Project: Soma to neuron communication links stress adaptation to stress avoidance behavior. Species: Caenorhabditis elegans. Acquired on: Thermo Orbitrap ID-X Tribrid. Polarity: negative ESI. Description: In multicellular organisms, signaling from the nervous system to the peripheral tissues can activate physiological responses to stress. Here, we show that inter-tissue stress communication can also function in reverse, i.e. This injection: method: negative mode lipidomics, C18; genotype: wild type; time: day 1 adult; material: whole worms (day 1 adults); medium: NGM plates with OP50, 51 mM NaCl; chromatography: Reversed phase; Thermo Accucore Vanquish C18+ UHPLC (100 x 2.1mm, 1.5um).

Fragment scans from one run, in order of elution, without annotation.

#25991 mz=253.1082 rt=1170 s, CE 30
74.047 213
171.103 208
177.782 192
209.154 999

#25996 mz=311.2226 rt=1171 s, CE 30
223.208 964
311.223 999

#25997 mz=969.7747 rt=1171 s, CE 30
170.102 830
269.249 999
361.704 670
876.011 665

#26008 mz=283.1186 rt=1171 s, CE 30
201.025 999

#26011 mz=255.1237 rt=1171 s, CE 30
173.047 950
255.123 999

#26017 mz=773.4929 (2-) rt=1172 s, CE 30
152.996 192
169.505 77
199.559 89
220.478 87
248.465 105
303.233 747
304.236 157
305.249 999
306.252 177
441.242 156

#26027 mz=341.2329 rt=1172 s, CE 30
59.014 367
112.986 999
301.726 334
341.232 712

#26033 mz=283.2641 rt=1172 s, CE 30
201.026 6
283.264 999

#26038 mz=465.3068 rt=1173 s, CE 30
59.014 999
61.988 66
405.287 227

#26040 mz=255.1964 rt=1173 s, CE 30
173.045 139
255.199 999

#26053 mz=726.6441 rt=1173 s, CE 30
282.253 253
365.379 270
366.384 375
411.390 428
412.388 999
413.390 549
455.429 575
456.433 430
467.431 364
468.432 380

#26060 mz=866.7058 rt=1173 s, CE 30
141.017 999
160.856 59
307.317 64
314.023 71
724.685 185

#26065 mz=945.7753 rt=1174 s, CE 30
145.269 999
250.583 962

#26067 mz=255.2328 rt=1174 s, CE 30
173.045 7
255.233 999

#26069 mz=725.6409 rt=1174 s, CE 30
281.248 246
365.379 308
366.381 374
411.385 830
412.388 999
454.427 407
455.429 666
466.426 327
467.429 543
665.660 324

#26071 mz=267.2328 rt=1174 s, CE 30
92.045 59
267.233 999

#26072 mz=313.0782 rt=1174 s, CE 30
59.014 222
87.009 47
91.022 999
297.051 63

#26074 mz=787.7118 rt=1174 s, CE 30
134.838 87
144.906 96
196.981 112
200.089 115
267.234 113
630.258 124
725.695 118
726.690 202
727.692 999

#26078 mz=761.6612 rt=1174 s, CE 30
152.996 248
279.233 341
280.237 50
281.250 274
303.233 680
304.239 129
305.249 999
306.253 138
724.691 67
725.685 253

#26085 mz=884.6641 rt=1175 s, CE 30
100.934 999
158.976 708
183.183 106
197.166 120
527.543 130
578.904 111
582.106 113

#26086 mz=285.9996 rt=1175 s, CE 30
59.014 999
225.979 145

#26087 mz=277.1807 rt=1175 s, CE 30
58.896 192
59.014 553
217.110 178
277.183 999

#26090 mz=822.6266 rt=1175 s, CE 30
100.934 999
101.958 555
158.975 824
294.841 653

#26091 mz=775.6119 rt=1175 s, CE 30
152.997 253
303.234 445
304.235 165
305.248 999
306.252 427
355.125 121
408.257 142
715.592 878
716.596 215
740.185 133

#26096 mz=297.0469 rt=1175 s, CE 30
59.014 712
67.003 795
69.962 673
114.890 958
121.030 999
215.093 732
297.050 999

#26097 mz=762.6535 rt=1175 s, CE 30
152.997 298
279.234 340
280.237 130
281.249 227
282.253 171
303.232 556
304.238 243
305.249 999
306.253 330
441.239 97

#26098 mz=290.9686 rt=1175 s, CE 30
59.014 177
61.988 999
79.344 69
80.574 67
127.001 78

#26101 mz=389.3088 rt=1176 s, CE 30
59.014 999

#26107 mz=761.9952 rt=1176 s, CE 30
152.996 279
279.232 377
281.249 322
303.233 745
304.232 84
305.249 999
306.251 305
439.227 108
441.242 73
725.682 94

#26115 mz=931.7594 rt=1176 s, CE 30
159.424 906
546.719 978
835.202 999

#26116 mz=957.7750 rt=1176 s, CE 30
114.959 757
144.172 711
198.079 746
241.219 999
250.111 770
365.301 952
406.274 819
685.368 782
690.801 871
822.767 788

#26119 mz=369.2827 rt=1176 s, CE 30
59.014 257
99.008 227
113.137 109
369.284 999

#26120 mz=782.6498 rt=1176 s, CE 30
86.212 259
89.176 287
89.351 255
90.400 347
100.767 320
278.081 295
324.256 999

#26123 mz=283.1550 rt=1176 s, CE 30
283.264 999
283.347 8

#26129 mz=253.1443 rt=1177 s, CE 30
59.014 249
109.066 222
209.155 999

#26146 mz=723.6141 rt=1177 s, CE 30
249.222 146
281.250 220
411.386 150
420.421 365
421.426 348
454.429 150
633.644 232
662.647 183
663.646 999
664.660 908

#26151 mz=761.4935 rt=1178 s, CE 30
112.887 78
152.996 321
279.233 416
281.250 365
303.233 981
304.237 155
305.249 999
306.254 236
439.228 135
725.525 65

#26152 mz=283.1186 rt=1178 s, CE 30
282.251 14
283.197 9
283.264 999
283.347 7

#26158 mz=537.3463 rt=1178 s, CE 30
59.014 999
125.736 292
170.700 275
295.212 306
477.326 722

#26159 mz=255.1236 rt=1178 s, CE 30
173.046 999
255.123 846

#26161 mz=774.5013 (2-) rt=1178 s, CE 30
152.995 120
303.233 319
304.236 51
305.248 999
306.251 129
441.244 109
715.599 38

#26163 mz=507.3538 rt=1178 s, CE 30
59.014 999
61.989 353
97.889 294
303.132 234

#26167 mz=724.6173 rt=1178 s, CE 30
377.379 44
397.370 38
411.384 74
420.421 216
436.414 51
454.428 49
616.640 70
632.633 89
664.661 999
665.666 91

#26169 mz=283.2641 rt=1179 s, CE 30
283.197 9
283.264 999
283.330 5
283.346 7

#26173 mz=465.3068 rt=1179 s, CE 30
51.945 61
59.014 999
61.988 101
240.262 61
288.903 62
302.150 64
405.284 376

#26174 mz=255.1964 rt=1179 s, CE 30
173.045 143
255.199 999

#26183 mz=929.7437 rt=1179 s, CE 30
271.734 575
341.222 527
377.666 516
503.216 999
519.426 497
526.326 562

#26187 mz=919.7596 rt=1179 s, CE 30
219.893 914
226.002 931
258.033 865
279.194 861
478.910 916
495.873 934
529.825 855
593.923 835
785.487 883
862.628 999

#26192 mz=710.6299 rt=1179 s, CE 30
86.709 126
158.521 128
182.655 121
246.825 141
275.488 135
406.407 145
650.639 999

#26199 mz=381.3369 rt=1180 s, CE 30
56.444 148
59.014 227
75.606 142
217.003 293
263.496 164
361.608 142
381.335 999

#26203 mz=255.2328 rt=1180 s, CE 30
173.045 5
255.233 999

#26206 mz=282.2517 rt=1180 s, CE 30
111.130 78
157.158 79
163.970 63
201.027 77
282.252 999

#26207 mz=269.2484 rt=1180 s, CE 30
269.106 95
269.178 171
269.213 852
269.249 999

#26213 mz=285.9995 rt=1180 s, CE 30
59.014 999
96.271 122
101.762 128

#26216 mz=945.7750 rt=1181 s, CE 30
105.817 953
137.927 730
180.286 717
535.995 999
764.865 880

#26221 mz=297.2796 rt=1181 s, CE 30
121.030 300
297.281 999

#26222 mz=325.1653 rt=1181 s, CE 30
60.090 999

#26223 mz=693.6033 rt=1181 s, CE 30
188.815 837
253.871 668
305.130 718
401.130 722
523.092 623
557.509 733
680.003 999

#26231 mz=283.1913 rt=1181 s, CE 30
283.156 6
283.197 9
283.264 999
283.347 7

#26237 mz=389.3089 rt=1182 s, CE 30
59.014 999
